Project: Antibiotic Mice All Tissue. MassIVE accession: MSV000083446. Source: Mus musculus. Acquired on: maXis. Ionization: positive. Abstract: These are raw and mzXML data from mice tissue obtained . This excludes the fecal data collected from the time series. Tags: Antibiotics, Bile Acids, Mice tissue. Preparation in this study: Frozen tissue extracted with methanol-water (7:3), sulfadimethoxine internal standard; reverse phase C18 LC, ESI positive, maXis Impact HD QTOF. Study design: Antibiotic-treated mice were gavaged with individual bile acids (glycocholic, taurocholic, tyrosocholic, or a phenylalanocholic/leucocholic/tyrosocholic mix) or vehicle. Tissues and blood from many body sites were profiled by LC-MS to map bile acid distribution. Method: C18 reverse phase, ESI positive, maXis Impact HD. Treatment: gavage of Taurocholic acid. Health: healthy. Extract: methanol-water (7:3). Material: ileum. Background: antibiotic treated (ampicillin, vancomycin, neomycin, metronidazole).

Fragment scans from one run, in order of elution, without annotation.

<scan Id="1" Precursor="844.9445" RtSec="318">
<masses>173.1284 219.1325 347.1946 379.2925 380.2972 460.2831 589.3317 688.3711 689.3679 690.3738</masses>
<heights>9 39 14 100 36 10 9 14 9 9</heights>
</scan>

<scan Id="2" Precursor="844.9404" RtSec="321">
<masses>219.1324 242.1504 329.1763 347.1937 348.1906 378.2017 460.2771 470.2383 688.3691 689.3753</masses>
<heights>100 23 40 61 27 41 44 30 75 23</heights>
</scan>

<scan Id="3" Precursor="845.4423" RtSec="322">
<masses>219.1345 242.1533 329.1819 344.1865 347.1906 360.1879 460.2779 491.2811 688.3672 689.3726</masses>
<heights>100 25 29 82 84 22 26 25 65 25</heights>
</scan>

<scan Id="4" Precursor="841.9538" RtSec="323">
<masses>219.1360 326.1868 344.1940 345.1946 347.1929 360.2003 378.2101 463.2971 491.2971 688.4091</masses>
<heights>21 9 100 18 9 14 13 11 16 9</heights>
</scan>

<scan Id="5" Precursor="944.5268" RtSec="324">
<masses>141.0181 159.0312 163.0590 219.1767 221.1876 358.2166 423.3618 424.3696 441.3717 442.3814</masses>
<heights>17 14 22 20 17 18 52 33 100 31</heights>
</scan>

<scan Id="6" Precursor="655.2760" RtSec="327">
<masses>129.0941 141.0984 147.0380 149.0563 263.1364 264.1368 409.3502 438.3394 653.3333 655.2802</masses>
<heights>5 3 3 4 10 4 5 4 4 100</heights>
</scan>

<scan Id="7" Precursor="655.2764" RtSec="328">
<masses>147.0472 147.1126 165.0922 227.1021 263.1386 264.1418 284.1014 409.3576 461.2623 655.2807</masses>
<heights>6 6 8 5 17 7 6 6 9 100</heights>
</scan>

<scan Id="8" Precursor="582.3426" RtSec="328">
<masses>120.0117 129.1028 130.0518 138.0221 162.0221 180.0313 201.1623 297.1186 349.2926 399.2633</masses>
<heights>11 10 20 11 100 24 8 30 11 12</heights>
</scan>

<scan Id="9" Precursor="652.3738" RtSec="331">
<masses>86.0989 120.0834 165.0904 173.1239 263.1382 264.1422 404.2302 439.3246 455.3503 514.2410</masses>
<heights>15 10 12 7 100 19 7 8 7 7</heights>
</scan>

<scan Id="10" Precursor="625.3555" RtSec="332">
<masses>540.0014 622.0288 623.0291</masses>
<heights>14 100 26</heights>
</scan>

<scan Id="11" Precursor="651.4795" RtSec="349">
<masses>120.0798 161.0933 299.1370 300.1377 301.1439 335.2214 337.2342 338.2390 648.2600</masses>
<heights>7 4 16 17 8 9 100 20 6</heights>
</scan>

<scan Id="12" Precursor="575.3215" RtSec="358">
<masses>124.1166 151.0740 158.0934 172.1146 199.0180 271.1802 272.1853 299.1740 319.1802 399.2498</masses>
<heights>12 10 13 21 15 100 15 21 28 37</heights>
</scan>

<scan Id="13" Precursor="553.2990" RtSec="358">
<masses>129.1060 147.1156 151.0733 175.0712 191.1006 192.1046 217.0867 219.1335 247.0931 359.2610</masses>
<heights>14 10 100 21 24 9 24 8 15 16</heights>
</scan>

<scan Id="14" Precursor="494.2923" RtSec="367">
<masses>120.0776 136.0761 143.1157 147.1144 184.0710 185.0783 270.1776 306.2784 333.2417 435.2679</masses>
<heights>16 25 25 16 100 13 22 14 70 25</heights>
</scan>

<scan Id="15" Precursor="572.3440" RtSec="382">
<masses>106.0480 117.0733 123.0451 184.0711 185.0741 199.1800 333.2722 361.2672 362.2721 379.2848</masses>
<heights>7 6 32 100 26 7 12 30 7 8</heights>
</scan>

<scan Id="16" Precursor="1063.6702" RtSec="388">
<masses>104.1061 184.0740 520.3384 521.3435 542.3212 544.3421 545.3388 568.3351 623.4398 1063.6732</masses>
<heights>19 9 100 30 23 87 24 6 6 30</heights>
</scan>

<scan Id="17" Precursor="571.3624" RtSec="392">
<masses>86.0983 177.0884 184.0732 185.0780 216.0766 217.0854 218.0867 247.0982 248.1054 291.0916</masses>
<heights>5 5 100 4 9 42 6 22 5 9</heights>
</scan>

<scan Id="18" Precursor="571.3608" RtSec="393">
<masses>86.0974 104.1081 184.0424 184.0722 185.0773 217.0843 218.0852 247.0972 291.0880 397.3127</masses>
<heights>15 12 8 100 8 59 13 39 17 8</heights>
</scan>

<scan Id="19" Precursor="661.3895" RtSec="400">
<masses>104.1034 109.1030 165.0895 166.0987 485.2704 485.3583 486.3018 486.3616 487.3700 661.3822</masses>
<heights>6 4 5 7 4 100 6 30 6 11</heights>
</scan>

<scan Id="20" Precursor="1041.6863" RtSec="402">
<masses>104.1090 184.0754 496.3394 497.3397 498.3459 518.3226 519.3181 546.3541 547.3572 1041.6910</masses>
<heights>25 10 100 22 13 28 9 74 32 27</heights>
</scan>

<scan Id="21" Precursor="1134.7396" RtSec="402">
<masses>104.1063 480.3052 496.2596 496.3386 497.3425 498.3563 518.3193 519.3372</masses>
<heights>12 6 11 100 24 8 35 6</heights>
</scan>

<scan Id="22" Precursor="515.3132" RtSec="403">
<masses>86.0983 104.1066 126.0227 146.9823 159.1159 313.2783 314.2846 459.2476 460.2623 462.2701</masses>
<heights>6 58 5 19 7 14 6 100 7 12</heights>
</scan>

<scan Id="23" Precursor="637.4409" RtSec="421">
<masses>109.1025 165.0905 231.1373 317.1576 317.2070 318.2131 341.2069 342.2058 343.2257 344.2407</masses>
<heights>7 7 7 7 100 13 11 8 11 7</heights>
</scan>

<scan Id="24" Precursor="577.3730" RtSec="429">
<masses>137.0591 161.0598 162.0630 177.0893 178.0948 191.1054 203.0670 233.0777 277.0716 466.3375</masses>
<heights>100 25 11 68 11 36 29 19 15 12</heights>
</scan>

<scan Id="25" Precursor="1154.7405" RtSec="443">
<masses>104.1105 488.2772 506.3612 524.3700 525.3790 546.3499 547.3499</masses>
<heights>9 4 4 34 6 100 32</heights>
</scan>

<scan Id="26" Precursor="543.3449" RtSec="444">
<masses>104.1072 146.9819 341.3051 487.2790 488.2866</masses>
<heights>46 6 6 100 6</heights>
</scan>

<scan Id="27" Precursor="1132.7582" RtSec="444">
<masses>104.1083 184.0691 244.1332 524.2371 524.3730 525.3723 526.3831 546.3437 547.3610 549.3396</masses>
<heights>17 8 4 5 100 34 12 32 6 5</heights>
</scan>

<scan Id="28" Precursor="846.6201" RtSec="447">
<masses>104.1089 185.1623 244.1281 266.1182 397.3001 487.2717 488.2827 546.2320 546.3471 547.3502</masses>
<heights>30 5 7 5 5 31 11 5 100 17</heights>
</scan>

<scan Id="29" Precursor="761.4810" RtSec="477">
<masses>184.0719 185.0827 186.0777 398.1998 471.3546 664.4221 665.4131 665.4542 717.4461 761.4788</masses>
<heights>63 4 4 4 4 4 4 4 3 100</heights>
</scan>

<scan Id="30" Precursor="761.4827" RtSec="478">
<masses>81.0711 184.0723 185.0755 434.2668 435.2744 646.4293 664.4299 717.4363 717.4688 761.4780</masses>
<heights>3 48 3 4 3 3 6 3 3 100</heights>
</scan>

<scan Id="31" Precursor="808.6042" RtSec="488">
<masses>86.0917 146.9796 184.0724 185.0770 481.2554 603.5207 625.5095 626.4992 749.5071 751.5493</masses>
<heights>9 57 100 8 8 9 34 12 19 8</heights>
</scan>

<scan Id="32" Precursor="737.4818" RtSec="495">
<masses>183.9661 184.0225 184.0756 285.1242 343.3372 403.2882 640.4758 640.5369 641.4367 737.4886</masses>
<heights>6 6 10 5 5 5 8 6 5 100</heights>
</scan>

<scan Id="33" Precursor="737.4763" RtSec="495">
<masses>113.0665 184.0665 187.1523 349.2188 455.1573 493.3644 640.4244 693.4603 735.5029 737.4685</masses>
<heights>4 39 5 5 5 4 10 6 4 100</heights>
</scan>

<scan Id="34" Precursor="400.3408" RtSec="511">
<masses>85.0312 86.0339 95.0725 97.0556 99.0885 144.1040 163.1160 239.2247 257.2216 341.2708</masses>
<heights>100 6 6 4 5 34 4 6 5 10</heights>
</scan>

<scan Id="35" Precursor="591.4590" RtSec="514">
<masses>99.0641 178.1338 185.9835 189.1601 293.2059 294.2104 321.2087 321.2405 322.2414 591.4625</masses>
<heights>4 5 4 4 47 8 5 15 5 100</heights>
</scan>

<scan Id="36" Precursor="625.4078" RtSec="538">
<masses>394.0184 449.3837 539.9158 540.0181 541.0162 621.8381 621.9014 622.0468 622.9592 623.0613</masses>
<heights>9 7 7 13 13 6 8 100 8 43</heights>
</scan>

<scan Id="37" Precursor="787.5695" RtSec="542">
<masses>184.0683 185.0726 787.5781</masses>
<heights>100 14 14</heights>
</scan>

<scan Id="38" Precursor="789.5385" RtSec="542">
<masses>184.0765 185.0752 786.6222 787.6304</masses>
<heights>100 7 10 10</heights>
</scan>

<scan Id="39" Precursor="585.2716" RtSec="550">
<masses>99.0666 227.0951 227.1120 285.1139 286.0401 286.1160 299.0681 299.1271 300.1230 301.1264</masses>
<heights>5 6 10 6 7 14 25 100 20 6</heights>
</scan>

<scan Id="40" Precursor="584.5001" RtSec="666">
<masses>134.0198 138.9028 190.9458 243.0899 243.8379 283.2559 333.2196 581.3672 584.5071</masses>
<heights>4 3 4 4 3 4 4 3 100</heights>
</scan>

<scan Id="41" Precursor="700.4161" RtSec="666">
<masses>134.9926 198.8629 224.0737 266.9939 285.0049 299.0615 355.0753 371.1052 584.5009 585.4683</masses>
<heights>11 9 9 8 8 12 16 9 100 9</heights>
</scan>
